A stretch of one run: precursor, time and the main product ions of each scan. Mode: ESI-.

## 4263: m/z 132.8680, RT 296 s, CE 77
132.868	100
66.010	3

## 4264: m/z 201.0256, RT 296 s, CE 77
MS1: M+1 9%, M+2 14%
201.026	7
157.036	8
59.014	100

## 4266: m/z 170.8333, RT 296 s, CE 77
170.834	19
154.069	100
153.066	15
113.849	5
110.079	9
109.076	10
101.885	5
73.013	26
72.009	15

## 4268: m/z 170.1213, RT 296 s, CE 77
153.065	100
109.076	12
97.076	8
72.009	40

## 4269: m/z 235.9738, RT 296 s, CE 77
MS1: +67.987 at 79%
177.092	13
74.983	14
59.014	100

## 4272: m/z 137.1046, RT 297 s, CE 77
137.105	100
94.962	1
90.096	1
88.080	1
46.002	1

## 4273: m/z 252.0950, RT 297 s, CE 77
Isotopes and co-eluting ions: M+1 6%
170.092	100
153.066	55
72.009	13
59.014	6

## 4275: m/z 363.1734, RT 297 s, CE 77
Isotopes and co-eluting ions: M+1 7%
170.092	100
153.065	45
72.009	12

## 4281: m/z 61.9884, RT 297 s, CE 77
61.988	100
45.994	8

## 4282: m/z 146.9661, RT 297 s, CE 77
61.988	100
45.994	5

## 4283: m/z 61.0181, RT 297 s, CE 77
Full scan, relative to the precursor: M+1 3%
61.018	100

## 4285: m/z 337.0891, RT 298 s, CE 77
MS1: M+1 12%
269.838	35
245.111	33
210.251	34
61.988	100

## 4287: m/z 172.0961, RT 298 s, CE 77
155.070	100
133.179	27
74.014	55

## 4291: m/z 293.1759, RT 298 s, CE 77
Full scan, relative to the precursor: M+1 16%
239.749	3
236.106	66
221.155	100
220.147	53
218.096	3
193.161	3
192.116	6
107.000	4
78.998	3
71.014	7

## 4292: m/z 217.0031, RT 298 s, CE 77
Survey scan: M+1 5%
217.003	6
174.993	26
63.044	4
59.014	100

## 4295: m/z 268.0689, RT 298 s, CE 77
226.155	25
170.092	100
153.065	84
72.009	23

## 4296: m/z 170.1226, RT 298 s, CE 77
153.066	100
109.076	12
97.076	8
72.009	43

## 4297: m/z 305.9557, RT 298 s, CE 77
174.983	32
170.093	78
153.066	55
91.889	31
72.009	100
64.087	35

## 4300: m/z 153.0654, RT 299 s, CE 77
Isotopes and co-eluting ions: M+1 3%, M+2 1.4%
153.065	99
127.342	22
109.076	100
68.951	13
66.618	16

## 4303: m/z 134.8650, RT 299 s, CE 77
134.866	100
123.530	2
122.792	2
114.661	2
114.384	2
94.165	2
93.695	2
87.628	2
76.867	2
69.559	2
45.006	2

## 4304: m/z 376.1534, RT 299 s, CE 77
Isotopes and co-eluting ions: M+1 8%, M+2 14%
215.492	100
143.735	98

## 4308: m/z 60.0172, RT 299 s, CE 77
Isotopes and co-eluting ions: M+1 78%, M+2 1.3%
60.017	100

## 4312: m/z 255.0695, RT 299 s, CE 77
172.135	4
140.896	4
84.889	3
61.988	100

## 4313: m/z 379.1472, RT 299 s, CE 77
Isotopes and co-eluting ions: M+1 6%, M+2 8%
219.228	6
214.839	6
170.092	100
153.066	46
72.009	15

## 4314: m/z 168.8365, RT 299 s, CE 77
168.837	19
152.062	100
108.073	12
72.009	43
46.953	5

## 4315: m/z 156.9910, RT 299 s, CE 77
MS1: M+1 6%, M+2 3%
94.967	11
59.014	100
58.944	13

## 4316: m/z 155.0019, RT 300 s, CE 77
148.486	100
109.844	98
86.725	83
66.380	89
58.481	89
45.136	87

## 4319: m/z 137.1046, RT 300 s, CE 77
137.105	100
90.096	1

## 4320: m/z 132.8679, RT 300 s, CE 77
132.868	100
90.474	2
75.449	2
71.467	2
68.270	2
44.306	2
44.043	2
43.277	2
40.172	2

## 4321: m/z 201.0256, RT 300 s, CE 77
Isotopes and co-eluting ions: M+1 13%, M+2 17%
201.026	6
157.035	5
59.014	100

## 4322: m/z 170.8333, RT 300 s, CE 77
170.833	45
154.069	100
153.066	15
110.079	8
97.076	9
73.013	36
72.009	14

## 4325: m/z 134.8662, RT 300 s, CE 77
134.865	100
128.065	2
99.926	5
95.986	2

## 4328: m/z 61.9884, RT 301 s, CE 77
61.988	100
45.994	8

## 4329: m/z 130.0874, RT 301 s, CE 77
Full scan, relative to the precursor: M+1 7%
130.087	100

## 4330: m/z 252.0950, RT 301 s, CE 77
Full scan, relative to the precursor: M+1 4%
170.092	100
153.065	42
110.873	4
73.011	4
72.009	16

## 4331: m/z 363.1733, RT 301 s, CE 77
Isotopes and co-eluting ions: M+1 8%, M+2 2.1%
170.092	100
153.066	45
72.009	14

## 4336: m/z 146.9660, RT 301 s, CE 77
61.988	100
45.994	4

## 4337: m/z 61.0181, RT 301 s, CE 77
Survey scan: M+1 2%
61.018	100

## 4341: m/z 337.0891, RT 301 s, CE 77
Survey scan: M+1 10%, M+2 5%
175.531	50
152.702	40
79.055	43
61.988	100

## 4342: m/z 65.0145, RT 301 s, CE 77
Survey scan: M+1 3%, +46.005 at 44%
65.015	100
42.230	4

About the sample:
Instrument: Thermo Orbitrap Exploris 240
Preparation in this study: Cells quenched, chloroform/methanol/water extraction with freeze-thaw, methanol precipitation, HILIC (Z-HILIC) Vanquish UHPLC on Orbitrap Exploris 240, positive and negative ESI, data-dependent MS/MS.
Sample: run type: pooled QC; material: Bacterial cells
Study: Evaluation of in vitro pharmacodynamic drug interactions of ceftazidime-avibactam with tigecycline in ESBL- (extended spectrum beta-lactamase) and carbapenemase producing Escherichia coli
